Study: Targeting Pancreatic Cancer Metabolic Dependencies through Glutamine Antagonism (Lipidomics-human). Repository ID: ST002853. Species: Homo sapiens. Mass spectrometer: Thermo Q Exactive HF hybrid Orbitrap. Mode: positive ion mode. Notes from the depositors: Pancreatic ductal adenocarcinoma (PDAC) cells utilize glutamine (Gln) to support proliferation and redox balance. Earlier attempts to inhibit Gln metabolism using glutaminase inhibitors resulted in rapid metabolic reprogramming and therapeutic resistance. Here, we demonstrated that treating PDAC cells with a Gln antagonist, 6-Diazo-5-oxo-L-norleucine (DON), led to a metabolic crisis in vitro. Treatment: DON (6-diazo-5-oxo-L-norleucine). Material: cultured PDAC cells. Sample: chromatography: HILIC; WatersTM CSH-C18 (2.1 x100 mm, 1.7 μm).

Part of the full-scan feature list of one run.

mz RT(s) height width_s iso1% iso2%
69.046 288 8.3e4 15 - -
121.510 288 3.0e4 18 - -
203.139 289 2.6e4 42 - -
180.045 290 1.1e5 64 - -
121.466 290 3.2e4 19 - -
84.045 290 3.1e4 75 - -
267.958 290 2.2e4 54 - -
176.038 292 1.4e5 37 - -
77.764 292 2.6e4 16 - -
144.928 293 7.0e4 85 - -
346.925 294 3.9e4 48 - -
344.927 296 7.2e4 63 - -
246.170 297 1.1e5 31 10 -
140.082 297 3.5e4 26 - -
102.092 298 1.1e5 40 - -
205.064 300 1.2e5 29 - -
202.128 301 4.3e4 26 - -
212.033 301 2.3e4 56 - -
77.765 304 2.4e4 19 - -
226.053 305 1.3e5 25 - -
170.041 305 7.1e4 12 - -
230.060 305 6.2e4 25 - -
87.056 305 5.4e4 16 - -
212.039 305 5.4e4 27 - -
98.072 307 1.1e5 6 - -
121.040 307 9.9e4 23 - -
97.077 307 9.8e4 211 - -
116.071 307 7.4e4 48 - -
256.300 307 7.0e4 44 - -
139.050 307 5.7e4 25 - -
121.467 307 3.4e4 31 - -
252.109 307 3.4e4 26 - -
172.085 308 3.0e4 16 - -
106.087 311 7.1e4 21 - -
124.076 311 6.5e4 21 - -
146.027 311 2.9e4 30 - -
121.512 311 2.8e4 15 - -
233.150 312 2.4e4 35 - -
274.054 312 2.2e4 19 - -
134.081 313 1.1e5 16 - -
